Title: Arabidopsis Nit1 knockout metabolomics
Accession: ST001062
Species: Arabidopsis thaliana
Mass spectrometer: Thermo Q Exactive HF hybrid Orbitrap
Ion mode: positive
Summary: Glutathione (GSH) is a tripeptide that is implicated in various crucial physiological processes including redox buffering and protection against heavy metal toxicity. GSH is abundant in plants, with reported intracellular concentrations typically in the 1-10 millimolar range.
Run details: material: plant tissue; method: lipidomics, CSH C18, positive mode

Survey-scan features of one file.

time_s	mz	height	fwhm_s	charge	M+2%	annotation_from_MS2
358	779.565	4.5e7	4	1	13
359	149.024	2.2e7	2	-	-	C8H5O3+
360	938.679	8.4e6	4	1	20
360	749.624	6.4e6	4	1	16	C53H81O2+
361	186.058	1.2e7	33	-	-
362	550.629	2.0e7	4	1	9
362	943.634	1.4e7	4	1	18
364	842.673	3.7e7	6	1	15
364	864.655	1.1e7	5	1	15
364	784.661	9.8e6	3	1	18
364	838.639	6.3e6	5	1	15	C46H89NO10 [M+Na]+
365	788.617	7.9e7	3	1	13	C44H87NO8P+
365	816.657	2.2e7	4	1	14
366	149.024	2.3e7	7	-	-	C8H5O3+
368	885.554	2.5e7	3	1	23
368	149.024	2.1e7	3	-	-	C8H5O3+
370	893.544	6.5e8	5	1	40
370	892.537	6.3e7	5	-	-
370	223.382	7.0e6	5	2	-
372	149.023	1.3e7	2	-	-	C8H5O3+
373	768.578	1.2e7	4	1	15
374	149.023	2.0e7	2	-	-	C8H5O3+
374	522.598	1.6e7	4	1	7
375	814.633	9.5e6	3	1	16	C46H88NO8P [M+H]+
375	844.607	8.5e6	4	1	16	PS 40:2, C46H86NO10P [M+H]+
377	149.024	2.3e7	5	-	-	C8H5O3+
377	679.619	1.5e7	4	1	15
377	697.629	9.0e6	4	1	14
378	885.554	9.7e6	4	1	21
378	784.661	9.0e6	6	1	17
380	610.541	1.2e8	4	1	9
380	615.496	3.8e7	4	1	10
382	149.024	2.4e7	3	-	-	C8H5O3+
383	636.557	1.3e7	4	1	-	DG 36:3, C39H70O5 [M+NH4]+
383	641.512	9.0e6	4	1	-
384	149.024	2.7e7	3	-	-	C8H5O3+
384	772.586	9.3e6	4	1	14
386	442.405	9.1e6	3	1	5
387	580.546	9.6e6	5	1	9
388	893.544	1.1e8	4	1	40
388	565.567	9.2e6	3	1	9
388	915.525	5.8e6	5	1	41
389	892.535	6.5e6	4	-	-
391	636.557	1.1e7	3	1	10	DG 36:3, C39H70O5 [M+NH4]+
392	641.512	5.8e6	4	1	8
392	569.435	6.8e6	7	1	10	C40H57O2+
395	680.620	6.5e6	7	-	-	C42H81NO5 [M+H]+
398	545.509	1.5e7	3	1	10
401	749.624	4.6e7	4	1	17	C53H81O2+
401	784.661	4.4e7	4	1	19
401	149.024	2.7e7	4	1	-	C8H5O3+
401	789.616	2.3e7	3	1	17
404	548.504	8.1e7	4	1	8	C35H66NO3+
404	475.415	5.9e6	4	1	6
404	870.704	5.6e6	4	1	19
404	844.688	3.4e7	4	1	-	C48H93NO10 [M+H]+
405	149.024	3.0e7	5	-	-	C8H5O3+
405	866.670	1.6e7	7	1	18	C48H93NO10 [M+Na]+
405	869.559	1.5e7	4	1	-
405	846.695	5.5e6	4	1	-
411	758.223	6.4e6	4	1	53
411	553.441	8.7e6	5	1	9
411	612.557	8.4e6	3	1	10	DG 34:1, C37H70O5 [M+NH4]+
412	872.638	8.4e6	5	1	16
413	149.024	2.8e7	7	-	-	C8H5O3+
417	149.024	2.5e7	3	1	-	C8H5O3+
419	638.573	1.1e7	4	1	10	DG 36:2, C39H72O5 [M+NH4]+
419	643.528	9.4e6	4	1	11
422	826.633	7.5e6	4	1	16	PE 42:3, C47H88NO8P [M+H]+
424	800.618	1.8e7	4	1	15	PE 40:2, C45H86NO8P [M+H]+
426	149.024	2.7e7	5	-	-	C8H5O3+
426	784.661	5.9e6	3	1	15
429	593.599	7.6e6	4	1	11
429	301.141	6.6e6	38	1	-
432	149.024	3.4e7	10	-	-	C8H5O3+
433	782.645	7.3e6	4	1	-
433	747.608	7.2e6	4	1	-
435	871.575	1.3e9	5	1	21
435	217.890	1.3e7	5	2	-
435	826.633	1.3e7	3	1	11	PE 42:3, C47H88NO8P [M+H]+
435	217.896	8.3e6	5	2	-
435	894.559	8.3e6	7	1	-
435	218.140	8.3e6	5	-	-
438	893.556	1.3e7	8	-	-
438	682.635	1.1e7	3	1	14	C42H83NO5 [M+H]+
443	508.546	1.2e7	4	1	7
443	747.609	6.0e6	7	1	20
444	894.701	6.9e6	4	1	18
445	872.718	2.5e7	4	1	18
445	832.242	1.6e8	3	1	69
445	854.688	2.6e7	3	1	17	C53H92NO7+
445	782.646	6.5e6	11	1	-
445	814.672	5.5e6	3	1	19
446	871.574	3.1e8	4	1	20
446	893.556	1.3e7	5	1	19
447	648.609	8.3e7	4	1	12
447	614.573	2.4e7	4	1	9	DG 34:0, C37H72O5 [M+NH4]+
447	579.535	1.3e7	4	1	9	C37H71O4+
447	613.571	1.1e7	4	-	-
447	619.528	9.0e6	5	-	-
451	149.024	3.4e7	13	1	-	C8H5O3+
452	149.024	2.9e7	2	-	-	C8H5O3+
454	666.640	6.7e6	4	1	11
457	301.141	7.7e6	10	1	2
458	149.024	3.1e7	9	-	-	C8H5O3+
462	768.666	1.5e8	4	1	17
462	828.649	4.5e7	4	1	15	PE 42:2, C47H90NO8P [M+H]+
462	773.621	1.2e7	4	1	16
462	751.639	7.1e6	4	1	17	C53H83O2+
464	648.609	7.8e7	3	1	12
464	149.024	3.2e7	3	1	-	C8H5O3+
464	613.572	6.6e6	4	1	13
468	149.024	3.0e7	7	-	-	C8H5O3+
472	861.659	8.7e6	6	1	21
472	856.704	3.1e7	3	1	18
472	668.656	9.8e6	3	1	11
472	397.383	5.6e6	4	1	4
476	906.261	4.2e8	4	1	80
479	149.024	3.6e7	5	1	-	C8H5O3+
479	301.141	1.0e7	7	1	3
479	158.027	1.3e7	26	-	-
482	536.577	1.2e7	4	1	8
483	149.024	3.8e7	6	1	-	C8H5O3+
483	648.563	1.6e7	5	-	-
485	642.604	1.0e8	4	1	10	DG 36:0, C39H76O5 [M+NH4]+
485	607.567	6.2e7	4	1	9	C39H75O4+
485	814.672	3.0e7	3	1	18
485	818.688	5.5e6	4	1	19	C50H92NO7+
485	647.559	3.7e7	5	-	-
485	341.305	9.9e6	3	1	3	C21H41O3+
488	149.024	3.9e7	3	-	-	C8H5O3+
490	301.141	7.5e6	6	-	-
492	149.024	3.2e7	4	-	-	C8H5O3+
494	694.672	7.8e6	5	1	10
494	149.024	3.2e7	12	-	-	C8H5O3+
494	597.489	5.6e6	4	1	-	C39H65O4+
496	832.704	5.0e7	4	-	-	C51H94NO7+
496	834.711	8.5e6	4	-	-
497	833.707	2.8e7	4	-	-
497	397.383	2.2e7	4	1	-
497	856.680	1.2e7	4	1	13	PE 44:2, C49H94NO8P [M+H]+
497	837.659	9.9e6	5	1	21
499	536.438	6.0e7	5	-	-
499	537.445	1.0e8	5	1	7
499	535.431	7.8e6	4	-	-
499	716.672	8.5e8	4	1	15
499	682.638	4.3e7	5	-	-
499	699.665	1.8e7	4	1	-
499	581.436	1.2e7	4	1	11	C41H57O2+
499	179.165	9.2e6	4	2	-
499	179.170	5.8e6	4	-	-
501	681.635	7.8e7	4	-	-
501	698.661	3.4e7	4	-	-
501	683.641	1.1e7	4	1	-
501	721.626	6.5e7	3	1	15
504	980.280	3.1e8	4	1	89
509	864.634	5.3e7	4	1	23
509	886.616	1.1e7	4	1	21
509	149.024	3.1e7	5	-	-	C8H5O3+
512	812.657	1.2e7	4	1	18
512	890.725	1.1e7	4	1	22
517	149.024	3.7e7	8	-	-	C8H5O3+
521	149.024	3.4e7	3	-	-	C8H5O3+
523	768.667	5.5e7	3	1	17
523	149.024	4.4e7	5	-	-	C8H5O3+
523	751.639	9.0e6	2	1	15
523	773.621	5.7e6	3	1	19
526	654.656	1.2e7	4	1	13	C45H84NO+
531	1054.299	4.0e8	3	1	99
534	149.024	3.7e7	4	-	-	C8H5O3+
535	892.740	4.0e7	4	1	20	TG 54:8, C57H94O6 [M+NH4]+
535	897.695	1.1e7	4	1	24	C57H94O6 [M+Na]+
538	149.024	3.4e7	3	-	-	C8H5O3+
540	149.024	3.9e7	4	-	-	C8H5O3+
540	301.141	1.1e7	10	-	-
544	149.024	3.2e7	3	-	-	C8H5O3+
546	149.024	3.5e7	6	-	-	C8H5O3+
548	784.735	2.6e8	4	1	18
548	749.697	2.0e7	4	1	17
548	789.689	1.8e7	3	1	19
548	766.724	8.1e6	4	1	17
552	149.024	3.3e7	4	-	-	C8H5O3+
554	301.141	9.7e6	5	1	-
555	1134.313	2.0e7	4	1	15
556	1128.318	2.0e8	4	1	-
556	125.588	7.8e6	4	3	-
556	125.477	7.5e6	4	3	-
556	125.366	6.8e6	4	-	-
558	771.606	1.1e7	4	1	16
558	749.624	8.2e6	3	1	16
558	766.651	2.3e8	4	1	17
559	894.756	3.5e7	4	1	21
559	899.711	7.8e6	4	1	24
559	868.741	7.0e6	4	1	20	TG 52:6, C55H94O6 [M+NH4]+
567	149.024	3.4e7	11	-	-	C8H5O3+
573	722.719	1.4e7	4	1	13	C50H92NO+
574	149.024	3.6e7	7	-	-	C8H5O3+
582	896.772	1.8e7	4	1	23	TG 54:6, C57H98O6 [M+NH4]+
582	870.756	1.6e7	3	1	21	TG 52:5, C55H96O6 [M+NH4]+
582	901.727	7.4e6	5	1	22	C57H98NaO6+
582	875.711	6.9e6	3	1	18
583	149.024	4.4e7	12	-	-	C8H5O3+
592	149.024	3.8e7	2	-	-	C8H5O3+
592	852.797	1.0e7	3	1	24
593	149.024	3.6e7	2	-	-	C8H5O3+
595	690.620	8.2e6	3	1	15
595	395.368	6.1e6	3	1	4
595	149.024	4.0e7	5	1	-	C8H5O3+
596	409.383	1.5e7	3	1	6	C30H49+
596	704.635	1.2e7	3	1	15	C48H82NO2+
596	709.591	9.7e6	3	1	14
600	301.141	1.4e7	9	1	2
601	149.024	4.3e7	10	-	-	C8H5O3+
603	872.772	7.5e6	5	1	20
606	898.787	6.3e6	6	1	22	TG 54:5, C57H100O6 [M+NH4]+
607	678.620	7.1e6	4	1	-
608	423.399	8.7e6	4	1	6	C31H51+
608	718.651	6.4e6	4	-	-	C49H84NO2+
608	383.368	5.8e6	4	1	3	C28H47+
609	924.803	1.2e7	4	1	21	TG 56:6, C59H102O6 [M+NH4]+
619	692.635	7.7e7	3	1	14	C47H82NO2+
619	397.383	5.4e7	3	1	5
619	149.024	3.4e7	4	-	-	C8H5O3+
619	697.591	2.6e7	3	1	13
619	840.760	6.4e6	3	1	19
620	395.368	6.0e6	4	1	-
621	149.024	3.7e7	3	1	-	C8H5O3+
622	409.383	2.3e7	3	1	5	C30H49+
622	706.651	1.1e7	3	1	13	C48H84NO2+
622	711.606	7.4e6	4	1	14
624	149.024	4.0e7	3	-	-	C8H5O3+
628	149.024	3.7e7	4	-	-	C8H5O3+
631	926.819	1.4e7	4	1	23	TG 56:5, C59H104O6 [M+NH4]+
631	900.803	5.7e6	6	1	21
631	149.024	4.7e7	4	-	-	C8H5O3+
631	423.399	1.3e7	3	1	6	C31H51+
631	383.368	9.8e6	4	1	4	C28H47+
631	680.635	6.9e6	4	1	13
641	842.776	5.6e6	4	1	21
641	149.024	4.4e7	7	1	-	C8H5O3+
644	397.383	6.5e7	4	1	5
644	694.651	5.0e7	4	1	13	C47H80O2 [M+NH4]+
644	149.024	5.3e7	7	1	1	C8H5O3+
644	699.606	1.6e7	5	1	15
644	545.509	1.3e7	4	1	10
647	158.027	1.5e7	120	-	-
649	902.818	5.9e6	4	1	21	TG 54:3, C57H104O6 [M+NH4]+
649	928.834	5.8e6	6	1	24	TG 56:4, C59H106O6 [M+NH4]+
653	149.024	4.1e7	7	-	-	C8H5O3+
658	149.024	4.1e7	3	-	-	C8H5O3+
658	869.834	1.8e7	4	1	19
658	874.790	6.1e6	5	1	19
661	149.024	5.1e7	10	-	-	C8H5O3+
662	818.777	8.5e6	4	1	19
662	545.509	8.4e6	4	1	10
668	545.509	1.4e7	4	1	9
670	930.850	8.0e6	5	1	-
672	149.024	4.3e7	3	-	-	C8H5O3+
672	956.866	8.2e6	4	1	22	TG 58:4, C61H110O6 [M+NH4]+
678	367.336	1.1e7	3	1	3
680	149.024	4.6e7	9	-	-	C8H5O3+
682	301.141	1.6e7	28	1	2
686	149.024	4.5e7	6	-	-	C8H5O3+
690	976.886	3.2e7	3	1	29
690	981.841	6.9e6	3	1	28
692	149.024	4.1e7	5	-	-	C8H5O3+
695	149.024	4.3e7	2	1	1	C8H5O3+
699	729.653	2.4e7	6	1	-
700	369.352	1.2e9	4	1	4	C27H45+
700	724.698	3.7e8	5	1	15	CE 22:1, C49H86O2 [M+NH4]+
700	1076.016	1.2e7	5	1	36
700	161.133	6.9e6	4	1	-	C12H17+
700	243.211	6.8e6	4	1	-	C18H27+
702	149.024	3.2e7	2	-	-	C8H5O3+
705	149.024	4.4e7	3	-	-	C8H5O3+
706	978.902	2.4e7	4	1	28
707	149.024	4.4e7	4	-	-	C8H5O3+
713	149.024	5.0e7	6	-	-	C8H5O3+
714	1044.949	1.0e7	3	1	33
718	980.918	5.9e6	3	1	34
719	954.902	2.5e7	3	1	24
719	916.885	6.4e6	3	1	23
722	1046.965	1.4e7	3	1	32
724	149.024	5.5e7	11	1	-	C8H5O3+
725	1128.818	7.9e6	2	2	-
725	982.933	1.8e7	2	1	28
725	942.901	1.0e7	2	1	29
726	1165.827	1.0e7	2	2	-
727	158.027	1.6e7	113	-	-
728	1022.964	6.0e6	3	1	37
728	149.024	5.5e7	2	-	-	C8H5O3+
733	149.024	6.4e7	4	-	-	C8H5O3+
736	149.024	6.0e7	2	1	-	C8H5O3+
736	366.264	1.0e7	46	-	-	C21H36NO4+
742	369.352	8.1e7	2	1	4	C27H45+
742	1045.006	3.0e7	2	1	32
742	1027.980	7.3e6	2	1	30
744	149.024	7.6e7	7	1	-	C8H5O3+
747	279.159	1.2e8	58	1	-
747	205.086	2.1e7	58	-	-	C12H13O3+
748	149.024	7.5e7	6	1	-	C8H5O3+
749	391.285	1.9e7	55	1	-
752	149.024	7.4e7	6	-	-	C8H5O3+
761	130.159	5.1e7	60	1	-	C8H20N+
761	301.141	1.9e7	7	1	2
761	228.105	7.4e6	21	1	-	C11H18NO2S+
762	226.952	7.8e6	2	1	-
763	186.058	4.1e7	4	1	3
768	158.027	1.1e7	10	-	-
